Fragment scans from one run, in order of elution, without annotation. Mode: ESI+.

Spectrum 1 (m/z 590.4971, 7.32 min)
mz = 123.118, h = 30; mz = 135.101, h = 32; mz = 233.076, h = 100; mz = 269.090, h = 31; mz = 309.276, h = 28; mz = 317.161, h = 32; mz = 326.172, h = 28; mz = 364.326, h = 28; mz = 365.157, h = 31; mz = 391.229, h = 28; mz = 395.309, h = 32; mz = 431.385, h = 46; mz = 556.983, h = 28; mz = 588.456, h = 49

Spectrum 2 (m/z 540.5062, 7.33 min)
mz = 133.086, h = 24; mz = 177.111, h = 15; mz = 221.136, h = 6; mz = 241.250, h = 9; mz = 265.165, h = 8; mz = 285.277, h = 18; mz = 309.182, h = 9; mz = 327.204, h = 27; mz = 329.303, h = 7; mz = 435.363, h = 5; mz = 479.387, h = 6; mz = 523.418, h = 100; mz = 524.422, h = 34; mz = 525.427, h = 7

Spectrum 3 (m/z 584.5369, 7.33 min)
mz = 133.084, h = 26; mz = 177.111, h = 12; mz = 178.113, h = 5; mz = 205.147, h = 4; mz = 221.137, h = 12; mz = 241.255, h = 6; mz = 242.257, h = 6; mz = 285.277, h = 15; mz = 309.187, h = 4; mz = 329.309, h = 10; mz = 371.229, h = 12; mz = 567.446, h = 100; mz = 568.450, h = 19; mz = 569.450, h = 14

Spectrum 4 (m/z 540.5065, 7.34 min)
mz = 133.087, h = 8; mz = 177.111, h = 7; mz = 221.139, h = 6; mz = 239.148, h = 3; mz = 265.165, h = 3; mz = 285.277, h = 12; mz = 327.200, h = 12; mz = 328.208, h = 3; mz = 329.306, h = 8; mz = 330.302, h = 3; mz = 479.397, h = 5; mz = 523.419, h = 100; mz = 524.424, h = 26; mz = 525.425, h = 5

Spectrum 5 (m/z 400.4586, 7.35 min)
mz = 95.091, h = 3; mz = 136.933, h = 3; mz = 143.068, h = 3; mz = 257.229, h = 3; mz = 333.836, h = 3; mz = 338.380, h = 4; mz = 352.387, h = 5; mz = 364.393, h = 9; mz = 365.398, h = 7; mz = 381.409, h = 4; mz = 382.404, h = 100; mz = 383.405, h = 40; mz = 384.408, h = 6; mz = 398.322, h = 4

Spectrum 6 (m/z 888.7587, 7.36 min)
mz = 93.070, h = 30; mz = 157.121, h = 100; mz = 215.162, h = 66; mz = 235.148, h = 29; mz = 245.077, h = 27; mz = 318.867, h = 29; mz = 325.282, h = 29; mz = 334.217, h = 29; mz = 365.140, h = 30; mz = 390.282, h = 29; mz = 466.224, h = 29; mz = 741.673, h = 32; mz = 851.559, h = 30; mz = 872.654, h = 36

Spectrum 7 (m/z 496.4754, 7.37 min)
mz = 133.087, h = 12; mz = 177.112, h = 10; mz = 198.235, h = 3; mz = 221.138, h = 5; mz = 241.249, h = 3; mz = 283.175, h = 22; mz = 284.171, h = 5; mz = 285.280, h = 6; mz = 286.280, h = 4; mz = 329.307, h = 7; mz = 435.369, h = 3; mz = 479.394, h = 100; mz = 480.398, h = 25; mz = 481.403, h = 6

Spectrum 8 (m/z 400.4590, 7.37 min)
mz = 95.084, h = 6; mz = 117.087, h = 3; mz = 134.107, h = 3; mz = 205.911, h = 3; mz = 296.286, h = 3; mz = 347.323, h = 3; mz = 352.393, h = 4; mz = 364.398, h = 7; mz = 365.393, h = 3; mz = 382.406, h = 100; mz = 383.407, h = 29; mz = 384.342, h = 3; mz = 384.404, h = 9; mz = 398.315, h = 5

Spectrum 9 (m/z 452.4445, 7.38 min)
mz = 133.087, h = 24; mz = 177.113, h = 8; mz = 221.143, h = 4; mz = 239.148, h = 35; mz = 240.153, h = 6; mz = 241.252, h = 5; mz = 285.283, h = 7; mz = 286.282, h = 3; mz = 329.303, h = 6; mz = 391.340, h = 4; mz = 413.378, h = 4; mz = 435.367, h = 100; mz = 436.372, h = 35; mz = 437.369, h = 4

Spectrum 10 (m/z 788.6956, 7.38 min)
mz = 115.112, h = 51; mz = 117.090, h = 51; mz = 148.963, h = 37; mz = 173.153, h = 100; mz = 231.197, h = 68; mz = 233.175, h = 62; mz = 237.122, h = 29; mz = 249.208, h = 29; mz = 289.236, h = 57; mz = 423.325, h = 29; mz = 429.286, h = 29; mz = 771.593, h = 73; mz = 772.589, h = 49; mz = 773.578, h = 43

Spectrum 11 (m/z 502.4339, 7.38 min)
mz = 149.131, h = 76; mz = 245.142, h = 100; mz = 263.104, h = 88; mz = 365.124, h = 84; mz = 447.985, h = 84; mz = 450.286, h = 80; mz = 453.726, h = 84; mz = 462.108, h = 84; mz = 489.281, h = 88; mz = 499.417, h = 84; mz = 499.448, h = 92; mz = 500.412, h = 80

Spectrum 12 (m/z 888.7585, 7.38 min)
mz = 115.073, h = 76; mz = 215.165, h = 95; mz = 231.186, h = 100; mz = 269.717, h = 61; mz = 330.235, h = 61; mz = 337.113, h = 61; mz = 380.128, h = 61; mz = 400.409, h = 61; mz = 419.163, h = 63; mz = 523.393, h = 76; mz = 573.950, h = 66; mz = 665.399, h = 58; mz = 851.547, h = 61; mz = 886.856, h = 61

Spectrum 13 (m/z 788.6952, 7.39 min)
mz = 115.109, h = 40; mz = 117.090, h = 21; mz = 173.153, h = 100; mz = 174.156, h = 18; mz = 175.134, h = 27; mz = 231.194, h = 100; mz = 232.202, h = 25; mz = 289.237, h = 43; mz = 290.235, h = 23; mz = 291.225, h = 29; mz = 405.323, h = 31; mz = 771.583, h = 55; mz = 772.589, h = 37; mz = 773.583, h = 17

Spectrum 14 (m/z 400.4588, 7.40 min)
mz = 110.099, h = 3; mz = 163.070, h = 3; mz = 217.196, h = 3; mz = 243.197, h = 3; mz = 251.275, h = 3; mz = 273.219, h = 3; mz = 352.396, h = 3; mz = 364.391, h = 10; mz = 380.392, h = 3; mz = 381.339, h = 3; mz = 382.404, h = 100; mz = 383.264, h = 3; mz = 383.406, h = 32; mz = 384.409, h = 3

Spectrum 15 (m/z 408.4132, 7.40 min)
mz = 90.062, h = 4; mz = 107.070, h = 6; mz = 133.087, h = 17; mz = 151.096, h = 4; mz = 177.110, h = 17; mz = 195.122, h = 56; mz = 196.129, h = 6; mz = 197.227, h = 8; mz = 285.280, h = 12; mz = 329.305, h = 4; mz = 391.341, h = 100; mz = 392.344, h = 30; mz = 393.345, h = 7; mz = 405.774, h = 6

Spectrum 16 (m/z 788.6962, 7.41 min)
mz = 115.112, h = 37; mz = 117.092, h = 8; mz = 173.153, h = 100; mz = 174.158, h = 9; mz = 175.134, h = 10; mz = 231.194, h = 95; mz = 233.175, h = 17; mz = 289.238, h = 45; mz = 291.217, h = 9; mz = 347.277, h = 25; mz = 405.322, h = 12; mz = 771.581, h = 39; mz = 772.590, h = 17; mz = 773.579, h = 9

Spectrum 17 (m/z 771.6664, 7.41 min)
mz = 115.112, h = 34; mz = 117.090, h = 11; mz = 159.134, h = 7; mz = 173.154, h = 100; mz = 174.157, h = 20; mz = 175.132, h = 16; mz = 231.196, h = 44; mz = 232.200, h = 12; mz = 233.175, h = 10; mz = 289.237, h = 22; mz = 290.239, h = 6; mz = 347.285, h = 16; mz = 405.322, h = 7; mz = 483.341, h = 6

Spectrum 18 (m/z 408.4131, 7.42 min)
mz = 111.116, h = 9; mz = 133.085, h = 20; mz = 134.089, h = 8; mz = 138.986, h = 7; mz = 142.166, h = 8; mz = 173.153, h = 8; mz = 177.111, h = 12; mz = 195.123, h = 51; mz = 216.804, h = 8; mz = 329.307, h = 11; mz = 349.196, h = 8; mz = 391.339, h = 100; mz = 391.665, h = 8; mz = 392.346, h = 29

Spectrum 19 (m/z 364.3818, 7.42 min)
mz = 105.034, h = 8; mz = 107.083, h = 8; mz = 133.084, h = 26; mz = 151.095, h = 100; mz = 154.105, h = 8; mz = 167.083, h = 7; mz = 195.874, h = 7; mz = 243.099, h = 14; mz = 251.121, h = 8; mz = 285.274, h = 9; mz = 303.290, h = 8; mz = 310.680, h = 8; mz = 347.317, h = 45; mz = 348.314, h = 20

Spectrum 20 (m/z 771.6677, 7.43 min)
mz = 115.112, h = 28; mz = 116.114, h = 4; mz = 117.091, h = 12; mz = 173.154, h = 100; mz = 174.157, h = 21; mz = 175.132, h = 13; mz = 231.195, h = 42; mz = 232.201, h = 6; mz = 233.175, h = 10; mz = 251.184, h = 4; mz = 289.238, h = 16; mz = 290.242, h = 4; mz = 291.216, h = 9; mz = 347.277, h = 6

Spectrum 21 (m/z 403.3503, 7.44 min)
mz = 96.996, h = 8; mz = 127.109, h = 8; mz = 133.023, h = 9; mz = 154.073, h = 9; mz = 171.138, h = 100; mz = 172.143, h = 21; mz = 173.049, h = 8; mz = 275.280, h = 8; mz = 365.028, h = 10; mz = 382.404, h = 38; mz = 383.341, h = 8; mz = 383.405, h = 26; mz = 400.410, h = 15; mz = 401.417, h = 23

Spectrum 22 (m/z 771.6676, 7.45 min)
mz = 115.111, h = 46; mz = 116.114, h = 3; mz = 117.090, h = 11; mz = 173.154, h = 100; mz = 174.156, h = 15; mz = 175.132, h = 13; mz = 175.158, h = 3; mz = 189.150, h = 4; mz = 231.196, h = 47; mz = 232.197, h = 7; mz = 233.175, h = 12; mz = 289.238, h = 22; mz = 291.214, h = 7; mz = 347.275, h = 9

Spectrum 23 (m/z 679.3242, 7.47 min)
mz = 126.098, h = 3; mz = 219.182, h = 3; mz = 243.117, h = 3; mz = 296.947, h = 3; mz = 325.117, h = 3; mz = 337.104, h = 60; mz = 338.109, h = 14; mz = 339.112, h = 3; mz = 365.135, h = 100; mz = 366.140, h = 27; mz = 367.141, h = 4; mz = 406.087, h = 3; mz = 486.352, h = 3; mz = 525.278, h = 3

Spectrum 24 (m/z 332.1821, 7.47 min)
mz = 105.032, h = 30; mz = 106.036, h = 3; mz = 107.040, h = 6; mz = 120.928, h = 4; mz = 149.059, h = 100; mz = 149.104, h = 4; mz = 150.062, h = 10; mz = 151.106, h = 5; mz = 156.006, h = 5; mz = 209.116, h = 4; mz = 277.144, h = 4; mz = 306.896, h = 4

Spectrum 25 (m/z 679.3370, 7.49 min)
mz = 337.105, h = 40; mz = 338.108, h = 12; mz = 339.109, h = 4; mz = 365.137, h = 100; mz = 366.138, h = 22

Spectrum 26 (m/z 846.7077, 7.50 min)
mz = 121.068, h = 19; mz = 143.082, h = 15; mz = 165.095, h = 21; mz = 283.264, h = 100; mz = 284.264, h = 45; mz = 285.267, h = 16; mz = 293.225, h = 17; mz = 335.185, h = 15; mz = 337.106, h = 19; mz = 387.224, h = 17; mz = 457.929, h = 17; mz = 668.542, h = 18; mz = 829.581, h = 19; mz = 831.583, h = 19

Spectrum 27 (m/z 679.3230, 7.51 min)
mz = 107.087, h = 3; mz = 139.110, h = 3; mz = 150.038, h = 2; mz = 207.056, h = 2; mz = 223.034, h = 2; mz = 337.104, h = 60; mz = 338.109, h = 16; mz = 339.107, h = 3; mz = 365.136, h = 100; mz = 366.139, h = 26; mz = 366.191, h = 2; mz = 367.137, h = 3; mz = 497.441, h = 2; mz = 676.378, h = 2

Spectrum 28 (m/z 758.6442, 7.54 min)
mz = 135.080, h = 5; mz = 177.113, h = 8; mz = 232.130, h = 5; mz = 253.141, h = 5; mz = 254.129, h = 5; mz = 283.262, h = 100; mz = 284.267, h = 21; mz = 285.265, h = 7; mz = 365.142, h = 10; mz = 547.414, h = 6; mz = 741.540, h = 25; mz = 742.536, h = 22; mz = 755.500, h = 5; mz = 756.517, h = 9

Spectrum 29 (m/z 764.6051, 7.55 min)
mz = 139.117, h = 66; mz = 189.168, h = 66; mz = 209.156, h = 72; mz = 225.171, h = 66; mz = 251.168, h = 69; mz = 275.138, h = 66; mz = 283.260, h = 100; mz = 304.987, h = 75; mz = 361.209, h = 75; mz = 365.135, h = 88; mz = 579.388, h = 69; mz = 742.767, h = 66; mz = 761.463, h = 91; mz = 761.574, h = 66

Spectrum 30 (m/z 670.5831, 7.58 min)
mz = 133.087, h = 4; mz = 163.074, h = 4; mz = 221.141, h = 2; mz = 283.262, h = 100; mz = 284.266, h = 15; mz = 285.274, h = 3; mz = 321.214, h = 2; mz = 327.203, h = 3; mz = 370.232, h = 2; mz = 400.274, h = 3; mz = 610.456, h = 3; mz = 653.483, h = 26; mz = 654.487, h = 16; mz = 655.489, h = 7

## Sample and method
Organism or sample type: Homo sapiens
Instrument: maXis
Preparation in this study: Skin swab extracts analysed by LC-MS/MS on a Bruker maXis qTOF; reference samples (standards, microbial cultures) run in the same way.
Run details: material: skin swab
Project: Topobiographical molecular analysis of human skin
